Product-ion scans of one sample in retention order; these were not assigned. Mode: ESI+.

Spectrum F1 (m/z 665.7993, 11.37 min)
# M/Z;int
87.0451;333
90.9791;139
117.0935;137
158.9668;473
175.1375;121
203.1300;123
226.9535;1000
311.2971;92
313.2019;85
389.2589;102
394.2552;134
417.2578;134
447.2988;201
505.3418;87
621.4261;83
651.4440;242
651.7785;84
663.4741;181

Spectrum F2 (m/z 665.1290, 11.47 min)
# M/Z;int
87.0442;217
90.9778;145
117.0941;139
158.9667;491
175.1353;166
226.9550;1000
409.2742;151
439.2037;102
495.2701;210
496.2797;121
505.3447;128
551.3387;252
563.3909;115
607.3967;215
651.4374;108
651.7675;105
663.4434;133
663.4694;140

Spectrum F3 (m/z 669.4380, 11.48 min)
# M/Z;int
87.0456;42
90.9775;47
117.0895;32
158.9674;125
226.9541;206
389.2550;33
438.2892;28
621.4218;34
666.7795;521
666.8478;30
667.1151;479
667.3625;30
667.4581;967
667.5709;26
667.6362;26
667.7008;27
667.7955;1000
669.4385;209

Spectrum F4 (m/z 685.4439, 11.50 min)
# M/Z;int
87.0461;46
158.9683;64
216.9206;21
226.9564;64
667.4653;35
667.8013;46
683.4573;76
685.4420;1000

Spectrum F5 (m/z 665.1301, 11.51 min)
# M/Z;int
87.0450;280
90.9759;217
117.0915;175
157.1077;148
158.9666;535
226.9532;1000
233.1819;210
389.2584;224
409.2676;155
439.2115;194
447.2920;159
467.8031;145
495.2745;242
496.3508;185
505.3374;175
551.3341;271
608.4055;162
663.4608;298

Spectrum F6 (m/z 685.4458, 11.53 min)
# M/Z;int
87.0429;87
117.0934;33
158.9663;116
216.9279;51
226.9544;138
667.4705;65
667.7938;47
670.7739;37
683.4594;90
685.4413;1000

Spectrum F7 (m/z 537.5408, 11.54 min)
# M/Z;int
281.2998;130
282.2831;1000
283.2877;180
299.3089;239
300.3110;39
537.5430;31

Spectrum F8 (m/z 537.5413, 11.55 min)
# M/Z;int
281.2988;158
282.2828;1000
283.2867;217
299.3102;245
300.3119;53
537.5428;38

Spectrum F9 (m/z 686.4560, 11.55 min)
# M/Z;int
87.0444;222
158.9674;68
200.1236;71
216.9248;86
226.9557;120
233.1743;39
242.9291;38
667.4596;79
667.8085;80
683.4534;110
683.9531;50
684.4611;44
686.4572;1000

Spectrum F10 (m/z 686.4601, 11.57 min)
# M/Z;int
87.0460;220
117.0930;30
145.0866;54
158.9689;38
175.1356;36
200.1264;38
203.1313;41
226.9601;65
276.9549;35
341.2003;32
667.4565;42
670.7844;43
671.1225;73
671.8112;32
683.4425;45
683.9359;50
684.4642;55
686.4582;1000

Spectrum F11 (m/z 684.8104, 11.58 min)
# M/Z;int
87.0448;1000
90.9745;300
158.9674;386
203.1296;889
216.9275;439
226.9530;721
229.1435;303
261.1712;311
394.2524;436
417.2513;279
655.4537;322
670.7874;450
671.1272;607
671.4622;275

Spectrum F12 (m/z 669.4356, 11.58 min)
# M/Z;int
87.0447;66
90.9784;131
158.9681;370
226.9530;470
352.8350;59
647.4387;66
666.7798;434
667.1118;560
667.3606;44
667.4592;1000
667.7933;942
669.4346;650

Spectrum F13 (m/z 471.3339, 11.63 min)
# M/Z;int
135.0045;50
468.5549;52
469.3180;38
471.3347;1000

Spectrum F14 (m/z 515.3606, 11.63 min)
# M/Z;int
90.9778;140
107.9665;77
158.9668;133
175.0382;55
176.0686;45
226.9557;73
243.9448;58
283.2677;44
469.3187;46
515.3620;1000

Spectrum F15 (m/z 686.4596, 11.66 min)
# M/Z;int
87.0453;111
117.0929;28
158.9682;44
200.1256;52
203.1289;39
226.9546;31
261.1754;24
319.2151;24
417.2466;41
423.2727;26
475.2924;31
510.3348;37
670.7905;37
671.4582;33
683.4499;27
683.9583;23
684.4669;34
686.4625;1000

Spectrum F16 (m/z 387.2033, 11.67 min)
# M/Z;int
341.1953;336
342.2013;53
385.2604;257
387.2033;1000

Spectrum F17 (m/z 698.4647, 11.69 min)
# M/Z;int
87.0459;183
90.9783;72
157.1269;57
158.9646;259
226.9537;1000
362.9275;57
675.9612;47
680.4719;46
695.4742;233
695.8057;230
696.1501;112
696.4756;59
698.4594;802

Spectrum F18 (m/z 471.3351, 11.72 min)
# M/Z;int
135.0020;49
468.5457;49
471.3345;1000

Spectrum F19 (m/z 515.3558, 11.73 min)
# M/Z;int
90.9786;158
107.9675;66
158.9653;104
174.9444;35
175.0357;49
226.9525;103
242.9357;48
243.9462;36
469.3425;42
515.3591;1000

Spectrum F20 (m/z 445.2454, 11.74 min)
# M/Z;int
90.9779;153
107.9679;58
158.9672;71
176.0694;54
226.9550;60
299.1705;58
341.1967;93
399.2359;252
400.2447;83
443.3060;131
443.3362;225
445.2445;1000

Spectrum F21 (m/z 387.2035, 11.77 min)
# M/Z;int
184.8915;64
283.1590;60
341.1970;406
385.2579;229
387.2017;1000

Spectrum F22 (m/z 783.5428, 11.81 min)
# M/Z;int
81.0307;51
87.0439;129
117.0933;42
158.9653;78
175.1359;51
200.1239;89
203.1315;110
226.9538;159
409.2730;68
417.2461;51
438.2889;58
467.8159;64
496.8324;55
525.3508;73
621.4286;49
641.4432;45
780.5004;46
783.5417;1000

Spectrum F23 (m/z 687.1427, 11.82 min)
# M/Z;int
87.0447;70
117.0913;47
158.9651;36
226.9545;56
331.2122;30
380.2543;27
389.2576;43
438.2912;71
467.3079;29
496.3353;62
505.3326;27
525.3537;24
563.3835;35
621.4207;33
679.4701;56
680.4633;25
685.4502;54
687.1409;1000

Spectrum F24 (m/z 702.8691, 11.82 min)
# M/Z;int
87.0451;125
90.9786;41
117.0910;30
158.9646;184
226.9538;1000
227.9555;53
261.1726;30
294.9382;59
362.9250;152
417.2471;31
430.9153;52
669.4325;60
675.9541;33
699.4604;144
699.9724;66
700.7980;63
701.1356;32

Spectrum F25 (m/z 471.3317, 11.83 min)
# M/Z;int
90.9752;46
135.0051;62
468.5430;60
471.3322;1000

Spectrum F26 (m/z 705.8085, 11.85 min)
# M/Z;int
87.0443;113
90.9779;59
158.9658;221
200.1243;33
203.1285;77
226.9533;813
294.9412;57
319.2154;34
362.9266;84
417.2503;48
430.9157;58
475.2898;31
669.4422;32
686.8169;68
687.1343;49
690.1324;67
690.4709;58
705.8064;1000

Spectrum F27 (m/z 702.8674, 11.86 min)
# M/Z;int
87.0445;162
117.0915;51
158.9662;290
203.1274;41
226.9534;1000
229.1455;43
294.9372;45
341.1964;39
362.9285;153
399.2346;45
417.2545;50
423.2737;34
533.3357;37
690.1334;44
690.4765;61
690.8039;51
699.4539;154
699.9560;40

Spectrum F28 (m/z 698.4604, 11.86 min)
# M/Z;int
87.0452;195
90.9777;61
158.9660;393
226.9528;800
294.9392;51
359.2162;65
362.9265;85
675.4506;101
695.4707;69
695.5243;63
696.1282;77
696.4802;63
696.8010;58
698.4526;1000

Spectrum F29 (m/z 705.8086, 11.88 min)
# M/Z;int
81.0322;37
87.0453;135
90.9788;48
158.9664;151
200.1243;59
203.1299;43
226.9532;479
359.2055;26
362.9310;84
394.2493;23
417.2479;28
626.4132;22
686.8100;66
687.1462;43
687.4819;27
690.1346;48
690.4715;36
705.8056;1000

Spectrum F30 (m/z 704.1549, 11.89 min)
# M/Z;int
81.0319;31
87.0443;185
90.9774;66
145.0851;37
158.9664;202
200.1240;94
203.1288;73
226.9541;1000
227.9587;29
261.1708;63
294.9413;74
362.9297;119
417.2476;29
430.9179;59
475.3029;33
530.3466;30
690.1481;51
690.4703;63

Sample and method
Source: Mus musculus
Mass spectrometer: maXis
Study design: Mouse samples analysed by C18 reversed-phase LC-MS/MS in 96-well plate format as part of a SEED project.
Preparation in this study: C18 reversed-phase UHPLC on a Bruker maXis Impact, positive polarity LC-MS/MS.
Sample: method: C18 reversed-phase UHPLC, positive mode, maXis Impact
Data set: SEED - select analysis files
